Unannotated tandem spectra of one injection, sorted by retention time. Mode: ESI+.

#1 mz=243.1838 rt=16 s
n|Product m/z|I(rel)
1|104.1070|100
2|120.0648|3
3|129.1006|2
4|162.0163|2
5|174.9364|2
6|185.9643|2
7|203.0523|16
8|210.1141|2
9|226.0717|3
10|243.1838|16

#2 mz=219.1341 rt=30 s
n|Product m/z|I(rel)
1|86.0946|20
2|90.0550|10
3|104.0483|10
4|127.0357|10
5|130.0647|16
6|173.1318|16
7|185.1394|11
8|201.1236|18
9|204.0936|12
10|219.1316|100

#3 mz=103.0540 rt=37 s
n|Product m/z|I(rel)
1|79.0178|18
2|84.0433|11
3|88.0246|14
4|97.0261|14
5|100.0252|11
6|103.0536|100

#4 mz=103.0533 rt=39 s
n|Product m/z|I(rel)
1|84.9591|19
2|88.0308|11
3|103.0542|100

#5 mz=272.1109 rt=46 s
n|Product m/z|I(rel)
1|126.0584|11
2|132.9569|9
3|137.0420|9
4|138.0467|7
5|181.0451|11
6|205.0351|8
7|210.0596|7
8|247.2323|8
9|265.1698|8
10|272.1145|100

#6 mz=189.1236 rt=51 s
n|Product m/z|I(rel)
1|86.0950|100
2|129.0956|13
3|132.1008|46
4|142.1236|12
5|142.9623|11
6|143.1195|28
7|146.0592|11
8|160.9731|11
9|175.1067|12
10|189.1252|80

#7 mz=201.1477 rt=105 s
n|Product m/z|I(rel)
1|86.0963|100
2|112.0896|13
3|120.0781|9
4|132.1039|9
5|146.0582|8
6|156.1135|7
7|175.1182|47
8|184.0952|9
9|185.0787|6
10|201.1476|30

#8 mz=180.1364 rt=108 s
n|Product m/z|I(rel)
1|84.0802|36
2|86.0971|37
3|116.0686|15
4|117.0722|7
5|118.0827|17
6|129.1009|100
7|130.1037|8
8|132.0998|8
9|157.1367|18
10|168.0502|10

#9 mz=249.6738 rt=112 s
n|Product m/z|I(rel)
1|84.0430|3
2|86.0954|100
3|87.0996|6
4|175.1186|45
5|199.1805|56
6|200.1827|7
7|227.1739|25
8|228.1748|5
9|230.0506|3
10|248.1478|4

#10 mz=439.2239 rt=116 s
n|Product m/z|I(rel)
1|120.0807|8
2|143.1184|21
3|171.1115|27
4|215.1385|25
5|227.1041|14
6|354.1717|100
7|354.6747|18
8|355.1774|9
9|389.6901|8
10|439.2224|21

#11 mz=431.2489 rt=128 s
n|Product m/z|I(rel)
1|86.0944|86
2|129.1040|24
3|189.1244|46
4|215.1389|100
5|229.1173|33
6|229.1526|33
7|243.1329|46
8|315.1680|26
9|429.2629|41
10|431.2523|63

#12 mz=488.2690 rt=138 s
n|Product m/z|I(rel)
1|86.0950|100
2|129.1016|46
3|157.1351|24
4|169.0962|23
5|173.0920|23
6|187.1063|34
7|215.1023|38
8|215.1397|54
9|486.2869|24
10|488.2675|100

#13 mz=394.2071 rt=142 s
n|Product m/z|I(rel)
1|86.0959|94
2|120.0816|100
3|136.0745|55
4|166.0848|45
5|182.0786|41
6|213.1575|48
7|279.1429|60
8|376.1860|38
9|392.2184|88
10|394.2030|57

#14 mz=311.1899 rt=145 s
n|Product m/z|I(rel)
1|86.0955|63
2|110.0723|11
3|157.1340|100
4|158.1339|13
5|185.1285|50
6|186.1313|10
7|207.1240|18
8|209.0990|11
9|235.1191|37
10|306.1564|13

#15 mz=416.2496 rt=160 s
n|Product m/z|I(rel)
1|86.0960|100
2|102.0562|57
3|116.0679|31
4|132.1013|41
5|159.0953|54
6|171.0786|34
7|175.1251|33
8|231.1156|31
9|263.1368|37
10|416.2490|57

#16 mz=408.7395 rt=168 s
n|Product m/z|I(rel)
1|86.0956|100
2|120.0822|47
3|129.1037|29
4|156.0733|25
5|166.0783|30
6|213.1223|26
7|231.1148|33
8|242.1530|60
9|389.2163|35
10|407.2291|87

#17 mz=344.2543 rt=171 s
n|Product m/z|I(rel)
1|86.0960|44
2|116.0686|8
3|185.1645|67
4|199.1800|16
5|213.1602|100
6|214.1620|11
7|227.1737|17
8|231.1699|9
9|245.1848|8
10|344.2512|58

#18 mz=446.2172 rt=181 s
n|Product m/z|I(rel)
1|86.0970|43
2|159.0878|45
3|166.0864|42
4|173.1279|40
5|201.1189|32
6|213.1613|54
7|215.1424|36
8|330.1449|34
9|428.2081|100
10|429.2169|46

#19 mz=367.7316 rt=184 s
n|Product m/z|I(rel)
1|86.0964|64
2|120.0818|100
3|132.1003|26
4|157.1343|81
5|177.1048|31
6|201.1256|26
7|235.1190|35
8|304.1713|21
9|306.1548|23
10|366.2234|28

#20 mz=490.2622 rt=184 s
n|Product m/z|I(rel)
1|86.0956|100
2|104.0538|57
3|120.0816|42
4|129.1045|57
5|136.0764|31
6|183.1162|32
7|243.1342|35
8|263.1393|39
9|488.2304|39
10|490.2568|37

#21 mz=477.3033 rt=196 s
n|Product m/z|I(rel)
1|86.0953|85
2|155.0829|19
3|199.1810|41
4|215.1417|25
5|227.1748|100
6|263.1385|32
7|284.1254|28
8|340.2604|28
9|364.2220|20
10|477.3022|55

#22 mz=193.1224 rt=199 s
n|Product m/z|I(rel)
1|126.0834|10
2|134.9979|10
3|146.1051|11
4|147.0828|8
5|147.1175|24
6|157.1030|14
7|166.9868|12
8|175.1179|42
9|176.1488|15
10|193.1249|100

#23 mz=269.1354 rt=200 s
n|Product m/z|I(rel)
1|86.0592|11
2|108.9392|11
3|133.1002|9
4|152.1071|9
5|177.0971|10
6|178.1362|9
7|189.1266|11
8|231.0707|10
9|254.1794|10
10|269.1368|100

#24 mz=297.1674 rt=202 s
n|Product m/z|I(rel)
1|116.0681|14
2|120.0822|8
3|132.0989|7
4|137.0430|7
5|142.0462|7
6|193.0350|9
7|210.1174|8
8|263.8073|8
9|295.1200|10
10|297.1636|100

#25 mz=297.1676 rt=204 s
n|Product m/z|I(rel)
1|86.0958|18
2|109.1003|20
3|110.0675|11
4|175.1180|11
5|185.0927|11
6|188.0629|12
7|257.0655|11
8|261.1617|23
9|272.1610|13
10|297.1653|100

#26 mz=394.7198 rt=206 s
n|Product m/z|I(rel)
1|86.0971|26
2|116.0690|12
3|120.0798|23
4|130.0626|11
5|209.1082|17
6|213.1225|32
7|227.1186|100
8|242.1467|20
9|255.1120|48
10|283.1098|35

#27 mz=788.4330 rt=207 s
n|Product m/z|I(rel)
1|86.0951|20
2|370.2171|18
3|371.2009|19
4|404.1825|18
5|472.2478|17
6|518.2740|15
7|785.4338|19
8|786.3381|17
9|786.4387|21
10|788.4247|100

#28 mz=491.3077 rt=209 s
n|Product m/z|I(rel)
1|86.0951|81
2|120.0790|46
3|203.1380|93
4|229.1513|100
5|263.1395|74
6|284.1229|73
7|390.2540|43
8|446.7796|94
9|486.2510|45
10|489.3042|60

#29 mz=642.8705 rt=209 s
n|Product m/z|I(rel)
1|86.0965|33
2|129.1027|30
3|513.8033|28
4|640.3024|42
5|640.3733|52
6|640.7036|43
7|640.9866|33
8|641.0525|38
9|641.3143|35
10|642.8663|100

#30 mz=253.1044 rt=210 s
n|Product m/z|I(rel)
1|109.0660|5
2|156.1438|5
3|157.0823|4
4|184.0316|4
5|217.1260|6
6|225.1325|5
7|231.0965|10
8|233.1129|4
9|244.0986|5
10|253.1039|100

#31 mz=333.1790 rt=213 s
n|Product m/z|I(rel)
1|149.0956|11
2|159.0856|11
3|171.1023|10
4|179.0486|18
5|216.1024|27
6|233.1274|11
7|236.1213|13
8|295.1663|12
9|313.2162|11
10|333.1806|100

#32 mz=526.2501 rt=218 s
n|Product m/z|I(rel)
1|104.0523|6
2|120.0789|5
3|133.0323|18
4|150.0584|100
5|151.0606|5
6|213.1228|6
7|229.1490|9
8|267.1740|5
9|279.2296|24
10|428.2835|4

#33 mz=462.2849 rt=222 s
n|Product m/z|I(rel)
1|86.0951|43
2|99.0435|22
3|104.0493|22
4|150.0588|100
5|171.1001|25
6|187.1396|27
7|313.6896|22
8|422.9124|22
9|460.1711|22
10|460.2874|29

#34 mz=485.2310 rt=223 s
n|Product m/z|I(rel)
1|86.0957|7
2|120.0814|9
3|203.0498|83
4|204.0509|10
5|205.0469|6
6|243.0801|17
7|261.0901|7
8|302.1496|10
9|426.7124|7
10|485.2288|100

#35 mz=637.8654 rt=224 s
n|Product m/z|I(rel)
1|120.0799|17
2|199.1804|30
3|227.1756|40
4|229.1547|33
5|344.1479|20
6|605.2704|19
7|634.8429|19
8|635.3577|33
9|636.3575|20
10|637.8643|100

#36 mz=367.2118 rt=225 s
n|Product m/z|I(rel)
1|112.1143|15
2|128.0650|12
3|134.0855|14
4|145.1006|29
5|241.8581|15
6|270.1059|14
7|313.2125|13
8|365.1888|33
9|365.2491|13
10|367.2070|100

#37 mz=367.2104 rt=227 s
n|Product m/z|I(rel)
1|86.0969|13
2|111.0407|12
3|120.0796|12
4|179.1253|12
5|221.2267|13
6|227.1532|11
7|270.1066|26
8|350.2318|20
9|365.1894|18
10|367.2068|100

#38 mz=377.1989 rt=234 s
n|Product m/z|I(rel)
1|99.0800|30
2|113.0573|16
3|125.0946|13
4|161.1305|13
5|179.1420|36
6|259.2061|15
7|277.2167|100
8|278.2200|15
9|295.2270|50
10|296.2312|20

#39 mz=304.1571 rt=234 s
n|Product m/z|I(rel)
1|86.0020|6
2|143.0686|7
3|148.1151|8
4|154.1652|6
5|173.1239|6
6|226.1781|6
7|230.1178|6
8|258.1513|9
9|302.1805|7
10|304.1570|100

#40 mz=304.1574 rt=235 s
n|Product m/z|I(rel)
1|86.0960|7
2|110.9880|7
3|120.0791|11
4|132.0114|9
5|200.1650|13
6|212.1143|11
7|229.1104|7
8|249.1530|9
9|287.1263|11
10|304.1574|100

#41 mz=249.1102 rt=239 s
n|Product m/z|I(rel)
1|79.0518|9
2|95.0845|9
3|114.0510|9
4|137.0613|10
5|156.0741|11
6|216.0841|12
7|232.1127|14
8|238.0972|17
9|239.1118|10
10|249.1089|100

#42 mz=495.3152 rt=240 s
n|Product m/z|I(rel)
1|86.0959|28
2|97.0631|13
3|116.0721|26
4|124.9977|14
5|183.0920|13
6|184.0733|73
7|213.1234|100
8|214.1276|19
9|493.2712|28
10|495.3104|22

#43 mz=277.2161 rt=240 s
n|Product m/z|I(rel)
1|83.0844|14
2|107.0749|14
3|117.0711|12
4|135.1131|11
5|157.1688|17
6|163.1471|11
7|179.1458|18
8|193.1199|12
9|232.9891|11
10|277.2137|100

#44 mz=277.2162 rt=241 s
n|Product m/z|I(rel)
1|96.0879|13
2|109.1017|18
3|116.0775|17
4|122.1031|14
5|167.0688|17
6|167.1040|15
7|253.1792|13
8|257.1376|17
9|275.2018|17
10|277.2133|100

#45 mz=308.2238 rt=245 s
n|Product m/z|I(rel)
1|107.0834|15
2|121.0993|28
3|161.1350|26
4|169.0418|14
5|178.1264|16
6|178.1509|19
7|291.2051|14
8|293.2112|18
9|306.2087|24
10|308.2232|100

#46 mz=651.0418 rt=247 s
n|Product m/z|I(rel)
1|86.0956|17
2|120.0798|17
3|129.1036|22
4|167.0827|12
5|183.1147|23
6|226.1171|14
7|647.8530|12
8|648.3279|20
9|648.3935|13
10|651.0432|100

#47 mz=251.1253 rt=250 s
n|Product m/z|I(rel)
1|107.0282|4
2|143.0840|6
3|146.1090|5
4|196.1318|5
5|199.1865|4
6|223.1165|11
7|226.1198|6
8|232.1200|13
9|241.1326|6
10|251.1261|100

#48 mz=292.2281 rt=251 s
n|Product m/z|I(rel)
1|145.1057|20
2|151.1127|12
3|161.0982|13
4|239.1851|13
5|273.1560|14
6|273.1820|20
7|274.2177|24
8|275.2049|24
9|277.2153|19
10|292.2281|100

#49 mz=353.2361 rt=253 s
n|Product m/z|I(rel)
1|123.1149|22
2|157.0979|22
3|211.1466|22
4|233.1608|32
5|263.2343|44
6|317.2091|31
7|319.1907|33
8|334.2347|25
9|351.2148|100
10|353.2383|37

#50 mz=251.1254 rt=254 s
n|Product m/z|I(rel)
1|130.0470|8
2|137.0625|14
3|151.0675|8
4|192.1025|8
5|195.0879|11
6|206.1907|8
7|223.1175|22
8|241.1273|23
9|247.1091|9
10|251.1257|100

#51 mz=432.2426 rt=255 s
n|Product m/z|I(rel)
1|138.0533|6
2|228.1087|7
3|293.2118|9
4|317.2075|5
5|335.1966|12
6|351.1885|6
7|398.2301|7
8|414.2338|13
9|416.2420|15
10|432.2431|100

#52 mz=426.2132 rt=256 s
n|Product m/z|I(rel)
1|81.0686|7
2|116.0712|10
3|157.1016|7
4|160.1331|13
5|221.1506|6
6|257.1864|6
7|311.2248|7
8|346.2591|100
9|347.2621|21
10|407.1712|6

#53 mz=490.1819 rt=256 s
n|Product m/z|I(rel)
1|86.0940|23
2|257.1939|22
3|333.1729|37
4|351.1877|90
5|369.1952|100
6|449.1499|94
7|467.1565|54
8|487.2597|22
9|487.3208|24
10|488.2798|25

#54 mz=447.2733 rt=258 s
n|Product m/z|I(rel)
1|121.0978|18
2|203.1146|14
3|291.2224|16
4|353.2429|15
5|368.2394|27
6|385.1881|14
7|427.2675|18
8|445.1853|19
9|445.2463|34
10|447.2672|100

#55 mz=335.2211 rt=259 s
n|Product m/z|I(rel)
1|147.1212|56
2|165.0896|86
3|165.1237|55
4|230.1861|66
5|316.1993|56
6|317.2135|58
7|319.2313|100
8|325.2089|83
9|333.0702|100
10|333.1043|66

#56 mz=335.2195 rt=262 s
n|Product m/z|I(rel)
1|99.0817|14
2|149.1346|17
3|189.1604|17
4|201.1653|13
5|301.1520|12
6|317.2195|17
7|319.2248|12
8|333.0979|12
9|333.2049|16
10|335.2213|100

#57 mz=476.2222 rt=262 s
n|Product m/z|I(rel)
1|117.0371|90
2|118.0447|19
3|182.0742|17
4|214.0909|75
5|275.2022|18
6|361.1603|100
7|362.1719|34
8|451.1577|24
9|474.2640|18
10|474.2886|21

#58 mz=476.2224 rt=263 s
n|Product m/z|I(rel)
1|117.0374|100
2|214.0912|62
3|267.1997|17
4|333.1695|17
5|361.1575|63
6|362.1629|18
7|433.7979|14
8|451.1700|16
9|457.1625|16
10|461.2975|18

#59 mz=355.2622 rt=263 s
n|Product m/z|I(rel)
1|135.0848|13
2|145.1019|17
3|159.0834|15
4|171.1104|10
5|229.1651|10
6|265.2533|10
7|319.2250|13
8|353.1963|14
9|353.2454|22
10|355.2616|100

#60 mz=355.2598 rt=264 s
n|Product m/z|I(rel)
1|107.0461|19
2|133.1023|21
3|147.1172|20
4|157.1036|19
5|161.1336|13
6|175.1431|14
7|181.1108|16
8|193.1232|14
9|353.2419|54
10|355.2642|100

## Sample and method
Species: Mus musculus
MS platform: maXis
This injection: strain: C57Bl/6; time: 11 months; treatment: high-fat diet; health: HCC; material: feces; method: reverse phase C18, ESI positive, maXis Impact HD; antibiotics: none; extract: ethanol-water (9:1)
Project: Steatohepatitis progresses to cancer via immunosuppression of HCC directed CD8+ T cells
